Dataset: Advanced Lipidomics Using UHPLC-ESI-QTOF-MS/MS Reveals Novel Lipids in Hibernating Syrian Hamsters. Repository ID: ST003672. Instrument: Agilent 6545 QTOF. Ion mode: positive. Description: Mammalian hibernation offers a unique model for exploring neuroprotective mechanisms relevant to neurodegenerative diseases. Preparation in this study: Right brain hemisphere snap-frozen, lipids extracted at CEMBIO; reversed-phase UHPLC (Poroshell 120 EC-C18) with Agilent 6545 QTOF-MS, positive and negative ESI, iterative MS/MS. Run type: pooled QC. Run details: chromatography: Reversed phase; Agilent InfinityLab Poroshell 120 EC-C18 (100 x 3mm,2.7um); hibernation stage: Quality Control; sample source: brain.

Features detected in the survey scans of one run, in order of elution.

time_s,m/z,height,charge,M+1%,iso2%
789,389.259,9.0e2,-,-,-
789,921.824,7.4e2,-,-,-
790,1540.434,5.5e3,1,115,94
790,1539.433,3.3e3,-,-,-
790,1498.408,1.1e3,1,146,-
790,752.759,1.0e3,-,-,-
790,589.530,7.7e2,-,-,-
791,104.992,6.2e3,-,-,-
791,740.676,2.8e3,1,51,-
791,796.785,1.1e3,-,-,-
791,761.600,9.7e2,1,63,-
791,745.630,9.5e2,-,-,-
791,689.605,8.8e2,-,-,-
792,781.703,4.7e3,1,52,17
792,725.677,2.6e3,1,48,22
792,392.288,1.1e3,-,-,-
792,764.760,9.4e2,-,-,-
792,684.651,8.8e2,-,-,-
793,421.362,1.3e3,-,-,-
793,1112.902,1.3e3,1,74,-
794,807.719,3.9e3,1,57,-
794,766.692,1.9e3,-,-,-
794,771.646,7.6e2,-,-,-
795,911.766,8.3e3,1,62,20
795,693.687,3.6e3,-,-,-
795,126.128,2.5e3,-,-,-
795,871.745,1.5e3,1,44,-
795,875.694,1.2e3,1,55,-
795,891.669,1.2e3,-,-,-
795,1086.886,7.6e2,1,66,-
796,877.844,1.8e3,1,68,-
796,870.740,1.6e3,-,-,-
796,797.663,1.2e3,1,47,-
797,833.734,5.6e3,1,63,-
797,792.707,2.4e3,-,-,-
797,813.637,8.9e2,-,-,-
798,951.757,5.6e3,1,74,26
798,925.776,5.2e3,1,48,-
798,197.081,2.9e3,-,-,-
798,357.147,1.4e3,-,-,-
798,755.695,1.2e3,-,-,-
798,713.552,7.6e2,-,-,-
799,935.839,1.1e3,-,-,-
799,884.752,1.1e3,-,-,-
799,896.771,8.4e2,1,80,-
799,645.497,7.7e2,-,-,-
800,859.750,3.8e3,1,62,-
800,1614.454,3.6e3,1,96,109
800,937.797,3.1e3,1,53,-
800,1613.452,2.1e3,-,-,-
800,818.723,1.3e3,-,-,-
800,695.673,1.2e3,-,-,-
800,311.007,1.2e3,-,-,-
800,1574.426,1.0e3,1,93,-
800,107.967,9.7e2,-,-,-
800,823.678,7.9e2,-,-,-
801,694.690,1.8e3,-,-,-
801,961.796,1.0e3,-,-,-
801,905.682,7.3e2,-,-,-
802,110.096,8.4e3,-,-,-
802,766.775,2.0e3,1,55,-
802,1032.835,1.9e3,1,78,-
802,810.801,1.2e3,-,-,-
802,1006.821,7.4e2,-,-,-
803,795.719,4.6e3,1,48,18
803,754.692,2.4e3,-,-,-
803,703.620,2.3e3,1,49,-
803,509.493,1.4e3,-,-,-
803,719.595,1.3e3,1,50,-
803,749.640,1.1e3,-,-,-
803,1005.952,8.8e2,1,91,-
803,775.622,8.8e2,-,-,-
803,862.834,8.4e2,-,-,-
803,839.653,7.7e2,-,-,-
804,739.692,7.2e3,1,48,17
804,698.665,2.7e3,1,47,-
804,888.849,2.2e3,1,64,-
804,371.162,1.7e3,-,-,-
805,780.707,2.1e3,-,-,-
805,904.890,2.1e3,1,51,23
805,453.430,9.9e2,-,-,-
805,880.798,8.1e2,-,-,-
806,821.734,4.7e3,1,50,-
806,785.662,9.5e2,-,-,-
806,801.636,8.9e2,-,-,-
806,886.768,7.3e2,-,-,-
807,449.395,1.1e3,-,-,-
807,991.829,8.9e2,1,67,-
808,847.749,6.1e3,1,58,-
808,806.723,2.6e3,-,-,-
808,707.702,1.9e3,1,52,-
808,372.321,8.9e2,-,-,-
809,811.679,1.2e3,1,71,-
809,827.653,9.8e2,-,-,-
810,873.765,2.7e3,1,62,-
810,741.653,1.7e3,1,56,-
811,1688.470,1.7e3,1,136,-
811,832.738,1.2e3,-,-,-
814,780.791,1.3e3,1,56,-
814,1013.826,8.1e2,-,-,-
815,768.707,6.1e3,1,51,18
815,773.662,2.5e3,1,40,-
815,789.636,2.3e3,1,54,-
815,370.991,1.2e3,-,-,-
815,709.683,1.2e3,1,59,-
816,712.681,9.6e2,-,-,-
816,792.790,9.1e2,-,-,-
817,753.707,2.7e3,1,54,-
817,815.652,1.5e3,1,50,34
817,607.018,1.0e3,-,-,-
817,608.385,9.9e2,-,-,-
817,717.636,8.1e2,-,-,-
818,794.723,3.7e3,-,-,-
818,721.717,2.3e3,-,-,-
818,799.678,1.6e3,1,54,-
819,393.298,7.4e2,-,-,-
820,939.801,7.9e3,1,62,21
820,913.796,4.5e3,1,77,-
820,963.812,3.3e3,1,64,32
820,898.781,2.2e3,1,78,-
820,256.998,1.8e3,-,-,-
820,903.737,1.4e3,-,-,-
820,327.002,1.2e3,-,-,-
820,922.786,8.9e2,1,74,-
820,989.829,8.4e2,-,-,-
820,877.724,8.4e2,-,-,-
821,820.739,4.5e3,-,-,-
821,905.875,3.1e3,1,56,18
821,937.797,3.1e3,1,76,-
821,825.694,2.0e3,1,56,-
821,841.667,1.6e3,1,58,-
821,872.770,1.5e3,-,-,-
821,722.723,1.1e3,-,-,-
821,896.771,1.1e3,-,-,-
821,919.710,9.7e2,1,60,-
821,847.821,7.3e2,-,-,-
822,953.813,1.4e3,1,78,31
822,118.123,1.1e3,-,-,-
822,226.988,1.1e3,-,-,-
822,465.388,8.5e2,-,-,-
822,851.710,8.2e2,1,75,-
822,297.986,7.4e2,-,-,-
823,887.781,5.5e3,1,62,-
823,846.754,2.0e3,-,-,-
824,110.084,1.0e3,-,-,-
824,215.983,8.2e2,-,-,-
825,337.179,7.3e2,-,-,-
826,403.234,8.1e2,-,-,-
826,830.670,7.3e2,-,-,-
827,794.806,1.8e3,1,52,-
827,723.698,1.7e3,1,40,-
827,963.869,8.2e2,-,-,-
827,185.168,7.9e2,-,-,-
827,154.141,7.3e2,-,-,-
828,782.723,5.9e3,1,49,19
828,787.678,2.3e3,1,53,-
828,803.652,2.1e3,1,57,26
829,157.140,1.3e3,-,-,-
829,594.982,7.5e2,-,-,-
830,767.723,8.1e3,1,63,20
830,731.652,2.6e3,1,53,-
830,726.696,2.4e3,1,51,-
830,537.525,1.9e3,-,-,-
830,747.626,1.7e3,-,-,-
831,849.765,8.3e3,1,57,-
831,808.738,2.9e3,-,-,-
831,813.693,1.5e3,1,66,-
831,855.683,1.1e3,1,59,-
831,932.920,9.6e2,1,90,-
832,829.667,1.4e3,-,-,-
832,965.831,9.3e2,-,-,-
832,908.831,8.9e2,1,68,-
833,834.754,2.3e3,-,-,-
833,839.709,1.2e3,1,78,-
833,927.808,1.0e3,-,-,-
833,735.733,8.8e2,1,69,-
833,882.568,7.8e2,-,-,-
834,875.780,8.3e3,1,61,-
834,967.828,4.5e3,1,67,22
834,901.798,2.5e3,1,68,-
834,403.361,2.5e3,-,-,-
834,926.800,9.8e2,-,-,-
835,948.779,2.0e3,1,74,-
835,931.755,1.4e3,1,56,-
836,737.714,9.2e2,1,56,-
836,860.768,8.0e2,-,-,-
836,892.878,7.9e2,1,75,-
836,116.107,7.7e2,-,-,-
837,128.125,1.5e3,-,-,-
838,184.170,3.9e3,-,-,-
838,936.902,7.3e2,-,-,-
840,227.001,9.1e2,-,-,-
840,279.159,8.4e2,-,-,-
842,808.822,1.1e3,1,52,-
843,817.668,3.8e3,1,59,24
843,150.127,7.4e2,-,-,-
844,801.694,4.6e3,1,51,17
844,101.107,2.6e3,-,-,-
844,879.741,2.1e3,1,49,-
844,735.548,1.3e3,1,63,40
845,874.785,3.7e3,-,-,-
845,900.800,2.7e3,-,-,-
845,781.739,2.1e3,1,57,-
845,895.715,1.8e3,1,62,-
845,921.730,1.6e3,1,70,-
845,905.756,1.4e3,1,79,-
846,822.754,4.8e3,-,-,-
846,848.769,4.0e3,-,-,-
846,827.709,1.9e3,1,59,24
846,843.683,1.8e3,1,56,38
847,853.726,1.9e3,1,59,25
847,869.699,1.7e3,1,59,31
848,965.830,1.5e3,1,65,-
848,389.397,9.7e2,-,-,-
849,933.908,1.7e3,1,69,-
849,226.988,1.4e3,-,-,-
849,749.749,1.2e3,1,53,-
850,242.006,1.1e3,-,-,-
851,269.999,7.6e2,-,-,-
853,531.407,8.7e2,-,-,-
853,132.139,8.6e2,-,-,-
853,950.914,7.4e2,-,-,-
854,906.859,1.3e3,1,62,-
855,443.345,9.2e2,-,-,-
855,409.003,7.2e2,-,-,-
857,822.838,1.2e3,1,59,-
858,831.683,3.2e3,1,52,24
858,836.769,2.4e3,-,-,-
858,388.317,1.3e3,-,-,-
858,751.729,1.1e3,1,53,-
858,857.699,1.1e3,-,-,-
859,810.754,7.7e3,1,54,19
859,877.796,6.4e3,1,62,-
859,815.709,3.2e3,1,63,18
859,227.001,1.0e3,-,-,-
860,903.812,4.1e3,1,58,-
860,862.784,1.2e3,-,-,-
860,841.725,1.2e3,1,50,-
860,199.187,8.8e2,-,-,-
860,581.562,7.6e2,-,-,-
861,754.728,1.0e3,-,-,-
861,867.741,7.5e2,-,-,-
862,795.754,3.1e3,1,60,22
862,759.678,8.7e2,-,-,-
862,775.657,7.7e2,-,-,-
863,711.548,1.6e3,1,50,-
863,929.827,1.1e3,1,73,-
863,226.988,9.9e2,-,-,-
863,949.834,8.7e2,-,-,-
863,369.350,7.8e2,-,-,-
864,995.859,2.6e3,1,73,30
864,968.846,9.2e2,-,-,-
864,172.096,7.5e2,-,-,-
868,920.911,1.1e3,1,72,-
868,964.933,7.8e2,-,-,-
870,112.112,3.5e3,-,-,-
870,323.163,8.0e2,-,-,-
870,676.984,7.3e2,-,-,-
873,897.731,2.2e3,1,59,30
874,876.801,5.4e3,-,-,-
874,902.817,4.5e3,-,-,-
874,881.756,2.7e3,1,61,26
874,907.772,2.1e3,1,65,-
874,855.740,1.9e3,1,62,-
875,850.785,5.1e3,-,-,-
875,923.746,2.0e3,1,73,35
875,871.715,2.0e3,1,63,27
875,520.333,1.7e3,-,-,-
875,485.440,7.4e2,-,-,-
876,402.358,7.9e3,-,-,-
876,845.699,4.7e3,1,60,26
877,829.725,4.8e3,1,58,21
877,758.987,7.8e2,-,-,-
879,198.993,1.2e3,-,-,-
879,110.084,1.0e3,-,-,-
879,522.597,9.9e2,-,-,-
879,809.769,8.2e2,-,-,-
883,564.359,1.3e3,-,-,-
884,100.112,1.4e3,-,-,-
884,226.992,1.3e3,-,-,-
884,934.925,9.4e2,-,-,-
884,779.760,8.7e2,1,59,-
884,142.159,7.2e2,-,-,-
886,493.025,9.1e2,-,-,-
887,151.122,7.5e2,-,-,-
888,934.891,1.1e3,1,73,-
889,128.126,1.3e3,-,-,-
892,1009.876,7.5e2,1,94,-
893,905.827,2.1e3,1,68,-
893,447.346,1.1e3,-,-,-
894,838.784,3.0e3,1,67,-
894,843.741,1.3e3,1,84,-
894,859.715,1.2e3,1,57,-
894,864.799,7.7e2,-,-,-
895,879.812,8.3e3,1,59,22
895,931.844,1.3e3,1,73,-
897,765.577,7.2e2,-,-,-
899,823.784,9.2e2,-,-,-
899,101.060,7.4e2,-,-,-
900,784.981,9.5e2,-,-,-
901,659.513,8.6e2,-,-,-
904,159.037,1.5e3,-,-,-
904,226.991,1.1e3,-,-,-
904,948.940,9.9e2,1,94,-
904,212.201,8.0e2,-,-,-
907,318.279,8.8e2,-,-,-
908,503.007,8.8e2,-,-,-
908,169.133,8.7e2,-,-,-
908,364.342,8.5e2,-,-,-
908,271.973,8.3e2,-,-,-
909,234.185,1.3e3,-,-,-
909,227.216,7.5e2,-,-,-
909,696.436,7.3e2,-,-,-
910,1023.892,9.2e2,1,68,-
911,213.045,1.4e3,-,-,-
911,285.030,1.2e3,-,-,-
911,319.283,9.1e2,-,-,-
911,162.113,7.3e2,-,-,-
912,945.858,5.0e3,1,59,23
912,904.833,1.3e3,-,-,-
912,240.154,7.4e2,-,-,-
913,878.816,2.2e3,-,-,-
913,883.771,9.9e2,1,57,-
913,910.790,7.8e2,-,-,-
914,919.843,5.7e3,1,65,25
914,392.989,8.1e2,-,-,-
915,419.275,9.7e2,-,-,-
915,899.746,8.8e2,1,71,-
916,852.801,5.9e3,1,62,20
916,857.756,2.9e3,1,56,19
916,873.730,2.6e3,1,62,26
918,185.013,2.8e3,-,-,-
919,393.008,9.3e2,-,-,-
919,188.965,8.7e2,-,-,-
921,405.368,1.2e3,-,-,-
922,138.128,6.4e3,-,-,-
922,329.019,8.7e2,-,-,-
924,153.139,5.0e3,-,-,-
924,226.989,1.0e3,-,-,-
924,465.388,9.1e2,-,-,-
927,465.362,1.9e3,-,-,-
928,283.175,2.7e3,-,-,-
928,629.000,8.9e2,-,-,-
928,138.091,8.0e2,-,-,-
929,344.228,3.0e3,-,-,-
929,689.563,7.5e2,-,-,-
931,716.551,8.9e2,-,-,-
933,167.154,1.9e3,-,-,-
933,445.381,1.2e3,-,-,-
934,399.357,9.2e2,-,-,-
936,333.335,1.5e3,-,-,-
936,933.859,7.8e2,1,85,-
937,644.995,1.3e3,-,-,-
937,129.109,1.0e3,-,-,-
938,907.843,2.4e3,1,63,-
939,380.337,2.0e3,-,-,-
940,513.419,1.6e3,-,-,-
940,172.115,1.2e3,-,-,-
940,285.335,9.9e2,-,-,-
945,393.008,9.0e2,-,-,-
946,976.973,7.9e2,1,76,-
949,428.376,1.0e3,-,-,-
951,385.178,1.2e3,-,-,-
951,591.023,1.1e3,-,-,-
952,159.000,1.4e3,-,-,-
952,575.469,8.0e2,-,-,-
953,305.303,3.4e3,-,-,-
953,431.392,1.6e3,-,-,-
953,128.125,1.4e3,-,-,-
953,457.411,7.6e2,-,-,-
955,155.154,3.8e3,-,-,-
956,689.021,8.1e2,2,67,-
957,386.381,7.6e2,-,-,-
958,629.502,7.8e2,-,-,-
958,300.202,2.0e3,-,-,-
958,112.095,1.7e3,-,-,-
958,435.379,1.6e3,-,-,-
958,906.848,1.2e3,-,-,-
958,313.024,9.1e2,-,-,-
959,947.874,3.0e3,1,63,-
959,464.994,2.0e3,-,-,-
959,881.564,1.2e3,-,-,-
959,227.001,1.1e3,-,-,-
960,516.420,7.3e2,-,-,-
961,880.832,6.5e3,1,66,19
961,901.761,3.0e3,1,69,29
961,885.787,2.9e3,1,65,23
961,242.284,1.1e3,-,-,-
964,505.386,3.8e3,-,-,-
967,534.996,7.8e2,-,-,-
969,312.362,1.1e3,-,-,-
969,660.990,1.1e3,-,-,-
969,409.372,7.9e2,-,-,-
970,363.311,9.6e2,-,-,-
972,556.442,3.4e3,-,-,-
973,461.286,7.9e2,-,-,-
974,391.351,1.9e3,-,-,-
974,185.169,1.1e3,-,-,-
975,456.285,1.3e3,-,-,-
976,476.306,2.1e3,-,-,-
